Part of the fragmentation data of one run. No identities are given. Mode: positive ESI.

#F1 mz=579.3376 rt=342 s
# TOP [>50%]
133.0868 144.0781 177.1135
# HIGH [15-50%]
102.0675 146.0939 166.0914 188.1045 221.1408
# MID [4-15%]
111.0749 124.0824 131.0656 134.0918 152.0605 155.0987 174.0746 175.0970 196.0891 199.0956 210.1183 254.1484 265.1650 287.1492 331.1754 391.1969 393.2163 437.2380 525.2896

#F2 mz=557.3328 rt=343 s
# TOP [>50%]
133.0876 177.1134
# HIGH [15-50%]
102.0681 124.0810 144.0782 146.0951 166.0908 180.1036
# MID [4-15%]
111.0727 131.0707 156.1089 160.0777 168.1044 170.0934 175.0947 178.1127 182.1184 188.1031 194.0844 199.1275 217.1063 221.1396 275.1407 283.1792 329.1887 349.1867 375.2106 419.2266 430.1752 437.2362 479.2571 481.2635 482.2651 520.0871 523.2854 555.3092

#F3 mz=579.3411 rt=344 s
# TOP [>50%]
133.0853
# HIGH [15-50%]
102.0673 124.0793 144.0761 146.0929 155.0985 177.1109
# MID [4-15%]
117.0905 131.0668 134.0893 166.0891 168.1017 174.0715 175.0929 180.1000 188.1016 221.1372 265.1623

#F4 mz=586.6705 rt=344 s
# TOP [>50%]
133.0857 177.1112
# HIGH [15-50%]
102.0668 124.0800 144.0762 146.0933 166.0892 221.1366
# MID [4-15%]
111.0697 134.0879 155.0981 168.1045 175.0940 178.1153 180.1003 188.1017 199.0914 199.1240 243.1214 265.1626 305.1543 349.1815 375.1961 393.2078 435.2140 437.2340 481.2573 525.2842 551.3036 569.3091 584.6476 584.9901

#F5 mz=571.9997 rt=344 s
# TOP [>50%]
130.0639 133.0851 444.2115
# HIGH [15-50%]
102.0671 124.0789 131.0700 144.0759 146.0923 155.0976 166.0879 177.1112 180.0997 279.0735 319.1268 426.1982 445.2134
# MID [4-15%]
111.0733 134.0884 178.1153 188.1012 190.1155 221.1391 243.1237 261.0652 273.1234 301.1168 349.1825 384.1924 393.2038 398.2020 408.1884 427.2013 437.2354 444.1547 445.1641 570.2303

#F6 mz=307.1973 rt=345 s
# TOP [>50%]
122.0947 182.1150
# HIGH [15-50%]
247.1758
# MID [4-15%]
123.0986 126.0893 136.1095 164.1040 183.1175

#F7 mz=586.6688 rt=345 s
# TOP [>50%]
133.0833 177.1089
# HIGH [15-50%]
102.0661 124.0780 144.0744 146.0909 221.1348
# MID [4-15%]
117.0891 131.0675 134.0855 155.0970 166.0867 168.1019 175.0945 178.1114 180.0994 188.0998 199.0906 287.1457 305.1534 329.1789 343.1170 393.2048 437.2285 460.2112 481.2552 507.2697 569.3021 584.6481 584.9772

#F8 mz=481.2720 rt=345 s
# TOP [>50%]
99.0417 367.2191 409.2299 427.2399 463.2607
# HIGH [15-50%]
119.0834 133.0988 159.1142 171.1132 173.0935 173.1287 177.0885 185.1293 197.1289 201.1228 209.1297 211.1091 213.1239 225.1580 227.1378 231.1329 233.1501 241.1536 243.1337 251.1392 283.1664 301.2126 307.1635 329.2033 349.2088 381.2367 385.2299 403.2434 421.2515 435.2661 464.2640

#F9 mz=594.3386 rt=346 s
# TOP [>50%]
133.0835 177.1095
# HIGH [15-50%]
102.0659 124.0787 144.0739 146.0914 155.0965 166.0870 299.1701 300.1770 345.1744 470.2572 471.2591
# MID [4-15%]
111.0700 117.0891 131.0667 134.0881 168.1039 175.0936 178.1106 180.0979 188.1008 221.1325 265.1587 289.1145 301.1822 344.1655 346.1786 425.2574 463.2455 468.2439

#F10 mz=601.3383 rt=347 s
# TOP [>50%]
133.0823 177.1079
# HIGH [15-50%]
102.0656 124.0767 144.0726 155.0951 166.0861 221.1339 599.3164
# MID [4-15%]
113.0544 134.0857 146.0899 160.0744 168.1018 175.0934 178.1110 180.0975 187.0900 188.0971 190.1170 199.1194 210.1109 265.1578 287.1363 329.1737 349.1754 393.1974 437.2247 481.2536 525.2787 569.3046 599.6470

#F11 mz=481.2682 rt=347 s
# TOP [>50%]
171.1105 173.0914 189.1230 191.1028 223.1434 225.1230 233.1456 271.1628 311.1928 403.2385 409.2283 427.2367 463.2562
# HIGH [15-50%]
99.0417 133.0972 175.1064 177.0857 180.0970 199.1437 201.1221 210.1332 229.1198 245.1483 251.1358 255.1336 257.1444 265.1511 339.2224 363.2229 367.1810 367.2182 385.2220 391.2228 399.2411 404.2472 464.2627

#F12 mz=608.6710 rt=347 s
# TOP [>50%]
133.0822 180.0974
# HIGH [15-50%]
102.0644 124.0764 144.0732 177.1077 303.1636
# MID [4-15%]
134.0845 146.0904 155.0956 166.0848 168.1018 175.0919 181.1000 182.1087 188.0975 221.1341 287.1371 304.1653 315.1279 317.1416

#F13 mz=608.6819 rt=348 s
# TOP [>50%]
180.0966
# HIGH [15-50%]
102.0646 133.0820 177.1070 303.1611
# MID [4-15%]
124.0752 144.0722 146.0890 155.0940 166.0846 181.0989 221.1329 304.1640 317.1398

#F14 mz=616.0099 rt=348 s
# TOP [>50%]
133.0819 177.1059
# HIGH [15-50%]
102.0638 124.0770 144.0717 146.0887 155.0938 166.0840 180.0969 182.1134 221.1320 307.1928
# MID [4-15%]
117.0879 126.0899 131.0663 134.0855 164.0996 168.1017 175.0907 178.1110 183.1163 188.0981 199.0867 210.1090 247.1711 265.1543 295.1326 305.1438 308.1949 393.1982 437.2231 481.2433 525.2691 613.3214 613.9886 614.3144

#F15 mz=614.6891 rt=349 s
# TOP [>50%]
133.0817 144.0728 177.1059
# HIGH [15-50%]
102.0650 124.0770 134.0839 146.0899 155.0950 166.0853 180.0969 182.1132 221.1329 307.1911
# MID [4-15%]
111.0691 135.0823 168.1030 178.1075 181.1004 188.0977 190.1112 210.1065 247.1725 303.1624 305.1573 308.1921 329.1745 349.1744 375.1907 391.1731 393.2007 437.2257 438.2239 481.2485 523.2611 525.2689 569.3016

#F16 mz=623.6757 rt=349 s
# TOP [>50%]
133.0815 622.0116
# HIGH [15-50%]
102.0641 124.0777 144.0724 166.0836 177.1063 329.1015
# MID [4-15%]
117.0873 134.0855 137.0602 146.0892 155.0943 175.0900 178.1100 180.0953 188.0970 210.1058 221.1328 232.1221 283.1625 311.0900 377.1581 415.9543 475.9803 477.9753 502.2336 539.9905 622.0945

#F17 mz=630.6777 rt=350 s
# TOP [>50%]
133.0801 177.1051
# HIGH [15-50%]
102.0635 124.0754 144.0705 146.0888 155.0909 166.0824 180.0961 188.0958 221.1303 329.1688 628.6536
# MID [4-15%]
134.0863 168.0986 190.1129 202.0757 254.1370 303.1593 325.1372 325.1695 327.1181 329.1356 337.1016 349.1703 375.1882 432.1770 437.2217 462.1842 464.2052 481.2482 490.1812 492.1913 569.2841 615.2548 628.9944

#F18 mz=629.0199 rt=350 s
# TOP [>50%]
133.0810 144.0710 177.1053
# HIGH [15-50%]
102.0630 124.0760 166.0833 180.0946 199.1177 221.1296 303.1586 377.1544
# MID [4-15%]
126.0870 131.0639 146.0883 155.0936 160.0391 168.0981 181.0979 188.0953 219.1135 232.1233 254.1284 287.1317 297.1075 327.1163 329.1347 378.1584 393.1941 419.2076 481.2392 502.2398 569.2936 613.3202

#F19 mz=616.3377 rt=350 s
# TOP [>50%]
124.0746 133.0813 166.0821 177.1043 180.0959 285.1130 287.1265 307.1917
# HIGH [15-50%]
102.0643 126.0862 144.0709 146.0868 147.0285 148.0688 155.0949 174.0485 182.1095 188.0975 210.1064 221.1278 267.1053 286.1086 289.1426 329.0973 393.1966 434.1924 441.1064 450.1803 464.1974 494.1711 567.2592 569.2830
# MID [4-15%]
164.0988 168.0984 395.2282 435.2067

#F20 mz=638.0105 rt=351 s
# TOP [>50%]
133.0803 177.1052 329.1696
# HIGH [15-50%]
102.0632 124.0755 144.0703 146.0874 155.0943 166.0829 221.1305 330.1754
# MID [4-15%]
117.0847 131.0623 134.0824 137.0573 168.0987 174.0645 178.1077 180.0944 188.0951 192.0966 196.0802 210.1071 232.1205 265.1531 283.1682 285.1089 301.1432 303.1503 343.1408 344.1579 393.2021 454.2317 479.2313 525.2718 595.3102

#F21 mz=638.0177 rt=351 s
# TOP [>50%]
133.0794 177.1033 329.1684
# HIGH [15-50%]
102.0626 124.0755 144.0700 155.0914 166.0835 180.0944 221.1271 330.1714
# MID [4-15%]
113.0536 131.0638 134.0850 142.0794 146.0865 152.0498 168.0968 175.0850 178.1050 188.0925 196.0766 199.1170 210.1053 232.1200 254.1206 267.0992 285.1076 305.1432 331.1612 343.1548 344.1542 393.1897 428.2184 481.2370 507.2528

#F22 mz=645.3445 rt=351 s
# TOP [>50%]
133.0791 177.1028
# HIGH [15-50%]
102.0624 124.0740 144.0698 146.0859 155.0912 166.0804 180.0942 188.0941 221.1269 643.3322 643.6550
# MID [4-15%]
117.0836 136.0427 168.0965 175.0869 178.1073 180.1232 181.0970 182.1118 190.1052 206.1043 210.1061 243.1047 254.1308 295.1302 303.1537 308.1026 309.1767 349.1641 353.1600 375.1866 383.2006 393.1973

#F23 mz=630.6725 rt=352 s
# TOP [>50%]
133.0794 177.1033
# HIGH [15-50%]
102.0628 124.0742 144.0693 166.0795 180.0930 221.1290 299.1302 327.1191 329.1734 337.1035 377.1479 450.1799 476.1455 630.6645
# MID [4-15%]
111.0689 126.0870 151.0303 155.0930 159.0943 243.1022 295.1299 297.1101 305.1350 305.1691 325.0763 329.1354 449.1969 464.1839 477.1494 481.2542 505.1758 511.2658 628.6537 628.9800

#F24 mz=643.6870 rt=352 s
# TOP [>50%]
133.0793 177.1035
# HIGH [15-50%]
102.0622 117.0829 124.0764 144.0697 146.0864 155.0930 166.0804 180.0936 188.0932 221.1278 303.1546 329.1691 481.2396
# MID [4-15%]
111.0669 134.0853 136.0739 137.0151 156.0728 164.0966 168.0957 175.0872 178.1047 181.0958 255.0926 265.1469 274.0967 300.1219 304.1583 349.1658 393.1904 433.1791 437.2181 470.2021 607.1020

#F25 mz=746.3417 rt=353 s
# TOP [>50%]
746.3401
# HIGH [15-50%]
150.0840 180.0938 275.1627 454.1752
# MID [4-15%]
151.0879 276.1669 293.1731 392.1794 410.1889 412.1655 436.1671 444.1925 455.1806 468.2286 593.3053 594.3117 603.2574 728.3286 729.3284 744.3306
# LOW [<4%]
181.0979 305.1693 329.0962 344.1547 393.1752 394.1614 408.1684 411.1923 437.1720 453.1363 456.1805 595.3062 604.2513 620.2355 621.2697

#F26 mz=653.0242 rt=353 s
# TOP [>50%]
133.0799
# HIGH [15-50%]
102.0630 124.0748 144.0696 146.0867 166.0808 177.1025 180.0914 221.1244
# MID [4-15%]
111.0685 137.0204 137.0576 139.0428 142.0804 155.0901 167.0867 168.0961 175.0872 178.1083 181.0949 188.0971 196.0754 204.0613 210.1071 222.1260 230.0404 232.1190 265.1453 266.1391 289.0984 305.1365 347.1731 382.1635 440.1432 462.1845 639.1337

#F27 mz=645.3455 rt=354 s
# TOP [>50%]
102.0598 124.0732 133.0799 144.0682 168.0937 177.1027 180.0928
# HIGH [15-50%]
111.0410 116.0658 122.0525 126.0855 146.0854 166.0781 182.1098 188.0939 210.1099 217.0779 221.1254 262.0956 265.1567 282.0576 287.1241 290.1132 306.0436 312.1873 329.1596 355.0731 369.1348 395.1558 439.1335 482.1932 499.1603 518.2186 522.1787 525.2663 643.6562

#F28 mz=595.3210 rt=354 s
# TOP [>50%]
345.1640 470.2431 595.3253
# HIGH [15-50%]
180.0943 346.1665 471.2470
# MID [4-15%]
102.0639 107.0782 120.0730 127.0367 133.0807 136.0519 163.0525 166.0768 177.1030 178.0808 181.0928 215.1751 231.0938 233.1470 258.1013 277.0941 285.1449 286.1536 303.1537 309.1526 344.1602 347.1712 387.0323 416.1415 425.2166 468.2270 472.2487 522.1180 577.2693 593.3038

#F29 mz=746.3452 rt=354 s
# TOP [>50%]
746.3461
# HIGH [15-50%]
150.0828 180.0937 275.1647 454.1752
# MID [4-15%]
126.0857 136.0343 151.0858 168.0945 181.0988 273.1446 276.1664 293.1736 329.0983 343.1479 344.1576 392.1821 410.1933 411.1855 412.1705 455.1803 468.2280 547.2389 593.3071 594.3160 728.3374 729.3403 744.3292
# LOW [<4%]
233.1239 233.1532 303.1607 327.0820 394.1495 436.1688 444.1981 494.1589

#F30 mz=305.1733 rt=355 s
# TOP [>50%]
122.0910 180.0938 182.1107
# HIGH [15-50%]
119.0830 124.0742 136.0714 164.0617 181.1008 183.1149
# MID [4-15%]
106.0621 108.0757 110.0906 120.0754 121.0817 123.0609 126.0848 134.0888 135.9185 136.1054 137.0394 137.0816 138.0851 140.0653 146.0890 147.1054 153.0074 164.1008 166.0855 175.1030 179.0829 207.9953 225.1244 258.1131 272.0863 286.1227 287.1250

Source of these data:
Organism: Homo sapiens
Mass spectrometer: maXis
Study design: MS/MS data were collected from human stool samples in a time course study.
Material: stool
Method: maXis instrument, MS/MS
Project: Human Stool Study from Human Stool
